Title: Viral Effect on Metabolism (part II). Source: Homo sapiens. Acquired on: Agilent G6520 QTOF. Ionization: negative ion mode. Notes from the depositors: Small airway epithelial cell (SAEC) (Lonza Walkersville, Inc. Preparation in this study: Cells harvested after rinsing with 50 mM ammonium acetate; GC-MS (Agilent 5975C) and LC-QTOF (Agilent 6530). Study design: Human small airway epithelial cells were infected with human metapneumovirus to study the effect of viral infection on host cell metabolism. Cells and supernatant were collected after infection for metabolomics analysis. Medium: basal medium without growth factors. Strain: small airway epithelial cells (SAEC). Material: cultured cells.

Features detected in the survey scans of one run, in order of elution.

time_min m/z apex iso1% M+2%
11.36 165.016 1.2e3 - -
11.36 387.026 1.1e3 - -
11.39 337.233 1.1e3 - -
11.39 334.140 1.0e3 - -
11.41 205.052 1.5e3 - -
11.41 225.082 1.3e3 - -
11.41 261.126 1.2e3 - -
11.43 269.043 1.5e3 - -
11.44 244.906 2.5e3 - -
11.44 663.360 1.3e3 - -
11.44 373.049 1.0e3 - -
11.46 449.287 1.2e3 - -
11.46 609.352 1.1e3 - -
11.48 310.877 3.6e3 - -
11.48 344.993 1.8e3 - -
11.48 261.058 1.1e3 - -
11.48 365.255 1.0e3 - -
11.49 263.066 3.2e3 - -
11.49 473.275 1.2e3 - -
11.51 345.082 1.6e3 - -
11.51 434.292 1.3e3 - -
11.51 494.295 1.3e3 - -
11.51 608.382 1.1e3 - -
11.51 430.974 1.1e3 - -
11.53 230.987 2.4e3 - -
11.53 253.073 1.9e3 - -
11.53 208.028 1.1e3 - -
11.53 410.985 1.1e3 - -
11.53 174.956 1.0e3 - -
11.54 291.054 3.1e3 - -
11.54 494.301 1.2e3 - -
11.56 263.070 3.1e3 - -
11.56 368.917 1.1e3 - -
11.56 286.101 1.0e3 - -
11.58 253.021 2.3e3 - -
11.58 220.066 1.4e3 - -
11.59 254.959 2.1e3 - -
11.59 373.000 1.8e3 - -
11.59 211.065 1.3e3 - -
11.59 503.269 1.2e3 - -
11.59 373.052 1.1e3 - -
11.59 248.052 1.1e3 - -
11.59 474.254 1.1e3 - -
11.61 470.255 1.9e3 - -
11.61 307.029 1.9e3 - -
11.61 177.984 1.5e3 - -
11.61 291.096 1.5e3 - -
11.61 478.967 1.2e3 - -
11.61 488.274 1.2e3 - -
11.63 194.940 2.3e3 - -
11.63 494.960 1.1e3 - -
11.64 256.236 3.2e3 - -
11.64 591.333 1.3e3 - -
11.64 261.055 1.1e3 - -
11.64 476.324 9.9e2 - -
11.66 209.069 2.1e3 - -
11.66 580.382 1.2e3 - -
11.68 174.059 2.2e3 - -
11.68 205.057 1.7e3 - -
11.68 416.843 1.3e3 - -
11.68 435.285 1.3e3 - -
11.68 371.187 1.1e3 - -
11.69 461.284 1.6e3 - -
11.69 349.036 1.1e3 - -
11.69 143.022 1.0e3 - -
11.71 263.064 2.8e3 - -
11.71 245.051 1.4e3 - -
11.71 412.990 1.1e3 - -
11.73 286.915 1.8e3 - -
11.73 267.035 1.8e3 - -
11.73 360.985 1.2e3 - -
11.73 112.985 1.2e3 - -
11.74 597.407 1.2e3 - -
11.74 192.032 1.0e3 - -
11.74 755.454 1.0e3 - -
11.74 606.000 1.0e3 - -
11.76 243.075 3.0e3 - -
11.76 165.019 1.5e3 - -
11.76 302.946 1.4e3 - -
11.76 337.230 1.2e3 - -
11.76 325.018 1.2e3 - -
11.78 286.910 2.0e3 - -
11.78 275.220 1.6e3 - -
11.78 278.926 1.5e3 - -
11.78 388.977 1.0e3 - -
11.79 220.064 1.6e3 - -
11.79 461.289 1.6e3 - -
11.79 591.338 1.4e3 - -
11.79 432.814 1.2e3 - -
11.79 609.355 1.2e3 - -
11.81 201.059 1.8e3 - -
11.81 173.957 1.5e3 - -
11.81 380.976 1.5e3 - -
11.81 174.952 1.2e3 - -
11.81 262.074 1.0e3 - -
11.81 408.280 1.0e3 - -
11.83 344.969 2.0e3 - -
11.83 201.062 1.8e3 - -
11.83 279.041 1.2e3 - -
11.83 514.293 1.2e3 - -
11.83 430.970 1.1e3 - -
11.83 471.256 1.1e3 - -
11.83 476.319 1.1e3 - -
11.83 391.245 1.1e3 - -
11.84 366.842 1.4e3 - -
11.84 357.020 1.2e3 - -
11.86 349.040 1.0e3 - -
11.88 253.071 1.6e3 - -
11.88 342.876 1.1e3 - -
11.88 245.055 1.1e3 - -
11.88 262.872 1.0e3 - -
11.89 489.286 2.1e3 - -
11.89 254.958 2.0e3 - -
11.91 220.943 2.5e3 - -
11.91 310.877 2.4e3 - -
11.91 239.092 1.0e3 - -
11.93 253.019 2.1e3 - -
11.93 235.181 1.7e3 - -
11.93 270.927 1.4e3 - -
11.93 192.033 1.0e3 - -
11.94 271.084 2.0e3 - -
11.94 278.925 1.9e3 - -
11.94 232.914 1.2e3 - -
11.94 174.955 1.1e3 - -
11.94 292.913 1.0e3 - -
11.96 173.105 1.2e3 - -
11.98 134.972 1.4e3 - -
11.98 488.280 1.2e3 - -
11.99 463.276 1.2e3 45 -
11.99 444.967 1.2e3 - -
12.01 205.079 2.0e3 - -
12.03 294.896 1.2e3 - -
12.03 275.051 1.2e3 - -
12.04 238.902 1.7e3 - -
12.04 503.279 1.4e3 - -
12.04 248.048 1.1e3 - -
12.04 320.995 1.0e3 - -
12.06 214.939 3.0e3 - -
12.06 291.098 1.4e3 - -
12.06 296.942 1.2e3 - -
12.06 275.103 1.2e3 - -
12.06 238.989 1.1e3 - -
12.08 192.068 1.7e3 - -
12.08 447.265 1.6e3 - -
12.08 360.932 1.6e3 - -
12.09 94.981 2.8e3 - -
12.09 165.023 1.2e3 - -
12.09 505.268 9.9e2 - -
12.11 254.880 1.7e3 - -
12.11 246.111 1.4e3 - -
12.13 515.293 1.8e3 - -
12.13 196.987 1.3e3 - -
12.14 253.076 1.7e3 - -
12.14 273.020 1.7e3 - -
12.14 192.069 1.5e3 - -
12.14 432.264 1.3e3 - -
12.14 476.329 1.1e3 - -
12.14 780.025 1.0e3 - -
12.16 278.928 2.2e3 - -
12.16 318.918 1.3e3 - -
12.16 475.298 1.2e3 - -
12.16 336.969 1.1e3 - -
12.18 236.916 1.8e3 - -
12.18 115.076 1.5e3 - -
12.21 167.078 1.1e3 - -
12.23 245.045 3.4e3 - -
12.23 463.286 1.6e3 - -
12.23 204.963 1.5e3 - -
12.23 529.286 1.2e3 - -
12.23 203.055 1.0e3 - -
12.24 352.857 1.2e3 - -
12.26 302.888 1.5e3 - -
12.26 365.242 1.1e3 - -
12.28 114.979 1.6e3 - -
12.28 476.320 1.1e3 - -
12.28 199.170 1.1e3 - -
12.29 191.067 2.0e3 - -
12.29 271.083 1.7e3 - -
12.29 248.044 1.4e3 - -
12.29 399.147 1.1e3 - -
12.29 132.995 1.1e3 - -
12.31 165.037 1.8e3 - -
12.31 305.039 1.5e3 - -
12.31 418.252 1.0e3 - -
12.34 158.994 1.3e3 - -
12.34 253.217 1.1e3 - -
12.36 220.940 2.1e3 - -
12.36 531.283 1.3e3 - -
12.36 444.243 1.2e3 - -
12.36 275.105 1.1e3 - -
12.38 220.065 1.7e3 - -
12.38 174.954 1.3e3 - -
12.39 194.941 1.9e3 - -
12.39 261.129 1.2e3 - -
12.39 354.852 1.2e3 - -
12.41 230.913 1.6e3 - -
12.41 192.902 1.4e3 - -
12.41 463.278 1.4e3 - -
12.43 308.099 2.5e3 - -
12.43 188.902 2.1e3 - -
12.43 388.133 1.2e3 - -
12.43 337.232 1.2e3 - -
12.43 605.996 1.1e3 - -
12.44 511.322 2.8e3 36 -
12.44 261.056 1.4e3 - -
12.44 305.042 1.2e3 - -
12.44 352.862 1.2e3 - -
12.44 637.340 1.1e3 - -
12.46 151.027 2.1e3 - -
12.46 280.983 1.7e3 - -
12.46 474.249 1.2e3 - -
12.46 158.998 1.0e3 - -
12.48 488.279 1.9e3 - -
12.48 253.073 1.4e3 - -
12.48 196.986 1.3e3 - -
12.48 261.124 1.0e3 - -
12.49 192.957 3.4e3 - -
12.49 210.914 2.3e3 - -
12.49 515.290 2.0e3 - -
12.51 470.254 2.1e3 - -
12.51 494.298 1.4e3 - -
12.53 136.937 1.9e3 - -
12.53 236.991 1.2e3 - -
12.54 513.295 1.5e3 - -
12.54 505.273 1.0e3 - -
12.56 201.026 3.5e3 - -
12.56 463.283 2.0e3 - -
12.56 217.003 1.6e3 - -
12.56 232.915 1.6e3 - -
12.58 273.033 2.9e3 - -
12.58 274.053 2.0e3 - -
12.58 517.286 1.4e3 - -
12.58 254.881 1.3e3 - -
12.58 165.025 1.1e3 - -
12.59 291.101 1.5e3 - -
12.59 253.070 1.3e3 - -
12.61 132.937 3.6e3 - -
12.61 501.267 1.2e3 - -
12.61 661.369 1.0e3 - -
12.63 583.347 1.2e3 - -
12.63 432.262 1.2e3 - -
12.64 503.277 1.8e3 - -
12.64 114.926 1.8e3 - -
12.64 472.255 1.4e3 - -
12.64 417.265 1.4e3 - -
12.64 382.817 1.2e3 - -
12.64 365.233 1.1e3 - -
12.66 488.281 2.0e3 - -
12.66 304.169 1.3e3 - -
12.68 310.877 1.7e3 - -
12.68 511.308 1.5e3 - -
12.68 475.299 1.3e3 - -
12.68 238.859 1.2e3 - -
12.68 132.995 1.0e3 - -
12.68 398.791 1.0e3 - -
12.69 244.905 2.4e3 - -
12.69 358.800 1.8e3 - -
12.69 278.852 1.2e3 - -
12.71 326.850 3.1e3 - -
12.71 276.854 3.1e3 - -
12.71 222.888 2.4e3 - -
12.71 417.270 1.5e3 - -
12.71 516.290 1.1e3 - -
12.71 502.249 1.1e3 - -
12.71 592.333 1.0e3 - -
12.71 196.927 1.0e3 - -
12.71 351.094 1.0e3 - -
12.73 342.825 3.1e3 - -
12.73 435.284 1.9e3 - -
12.73 448.263 1.2e3 - -
12.73 529.279 1.1e3 - -
12.74 609.352 1.3e3 49 -
12.74 275.104 1.2e3 - -
12.74 583.349 1.1e3 - -
12.76 61.989 1.1e3 - -
12.76 474.263 1.0e3 - -
12.78 365.227 1.3e3 - -
12.78 472.258 1.1e3 - -
12.78 462.282 9.9e2 - -
12.79 180.992 2.0e3 - -
12.79 206.913 1.4e3 - -
12.79 511.295 1.2e3 - -
12.79 278.855 1.2e3 - -
12.81 476.331 1.9e3 - -
12.81 262.074 1.2e3 - -
12.83 260.880 2.9e3 - -
12.83 635.358 1.6e3 - -
12.84 489.280 3.1e3 40 -
12.84 253.020 2.9e3 - -
12.84 202.054 2.2e3 - -
12.84 448.268 1.4e3 - -
12.84 663.356 1.0e3 - -
12.86 514.298 1.7e3 - -
12.86 418.252 1.2e3 - -
12.86 232.923 1.0e3 - -
12.88 205.054 1.6e3 - -
12.88 471.262 1.3e3 - -
12.88 198.905 1.1e3 - -
12.88 248.049 1.0e3 - -
12.89 201.024 1.4e3 - -
12.89 517.281 1.3e3 - -
12.89 275.106 1.3e3 - -
12.91 60.993 2.4e3 - -
12.91 591.335 1.5e3 - -
12.91 72.970 1.2e3 - -
12.91 637.342 1.2e3 - -
12.91 255.025 1.2e3 - -
12.91 334.143 1.1e3 - -
12.93 473.282 2.1e3 - -
12.93 180.989 1.6e3 - -
12.93 414.253 1.4e3 - -
12.93 475.296 1.4e3 - -
12.93 271.081 1.0e3 - -
12.94 390.253 3.0e3 - -
12.94 459.310 3.0e3 - -
12.94 263.038 1.8e3 - -
12.94 472.253 1.5e3 - -
12.94 432.265 1.5e3 - -
12.94 513.289 1.3e3 - -
12.94 490.279 1.2e3 - -
12.94 565.317 1.1e3 - -
12.94 501.265 1.0e3 - -
12.96 461.282 2.5e3 - -
12.96 156.987 1.9e3 - -
12.96 261.128 1.3e3 - -
12.96 608.383 1.2e3 - -
12.98 140.941 1.4e3 - -
12.98 347.211 1.3e3 - -
12.98 271.009 1.2e3 - -
12.99 391.247 1.4e3 - -
12.99 235.180 1.4e3 - -
12.99 517.288 1.3e3 - -
12.99 529.283 1.1e3 - -
13.01 463.280 1.7e3 - -
13.01 230.992 1.5e3 - -
13.01 462.278 1.0e3 - -
13.04 365.234 1.2e3 - -
13.04 624.405 1.1e3 - -
13.04 513.296 1.0e3 - -
13.06 291.923 1.5e3 - -
13.08 209.979 2.2e3 - -
13.08 115.002 1.9e3 - -
13.08 287.049 1.4e3 - -
13.08 275.950 1.2e3 - -
13.08 235.183 1.1e3 - -
13.08 330.980 1.0e3 - -
13.08 502.251 9.9e2 - -
13.09 194.005 1.2e3 - -
13.11 345.932 1.2e3 - -
13.11 88.040 1.0e3 - -
13.13 289.965 3.7e3 - -
13.13 339.024 2.9e3 - -
13.14 239.968 3.6e3 - -
13.14 323.047 1.7e3 - -
13.14 361.003 1.5e3 - -
13.14 204.003 1.3e3 - -
13.14 415.012 1.0e3 - -
13.16 406.965 3.2e3 - -
13.16 430.981 1.7e3 - -
13.16 266.004 1.6e3 - -
13.16 250.029 1.3e3 - -
13.18 554.017 1.8e3 - -
13.18 767.017 1.1e3 - -
13.19 597.981 1.4e3 - -
13.19 228.045 1.4e3 - -
13.21 522.067 3.1e3 21 -
13.21 576.001 3.1e3 20 -
13.21 582.008 1.8e3 27 -
13.21 241.964 1.1e3 - -
13.23 747.041 1.3e3 - -
13.23 745.037 1.1e3 - -
13.23 809.153 1.1e3 40 -
13.23 528.077 1.1e3 - -
13.23 566.032 1.0e3 - -
13.24 544.051 3.3e3 26 -
13.24 885.065 3.2e3 32 24
13.24 1054.100 2.0e3 42 31
13.24 763.017 1.2e3 - -
13.24 1076.084 1.1e3 36 40
13.24 1022.146 1.1e3 - -
13.26 853.118 3.6e3 40 -
13.26 1038.126 2.1e3 44 -
13.26 687.105 1.7e3 30 -
13.26 247.051 1.2e3 - -
13.26 396.074 1.1e3 - -
13.26 709.083 1.0e3 - -
13.29 769.022 1.3e3 - -
13.31 784.998 1.3e3 - -
13.31 724.069 1.2e3 - -
13.33 305.939 2.7e3 - -
13.33 273.992 1.4e3 - -
13.33 983.997 1.3e3 - -
13.34 321.913 1.1e3 - -
13.36 722.040 2.1e3 38 -
13.36 756.022 1.0e3 - -
13.38 182.044 1.4e3 - -
13.38 198.017 1.1e3 - -
13.38 780.028 1.0e3 - -
13.39 637.334 1.1e3 - -
13.39 260.881 1.0e3 - -
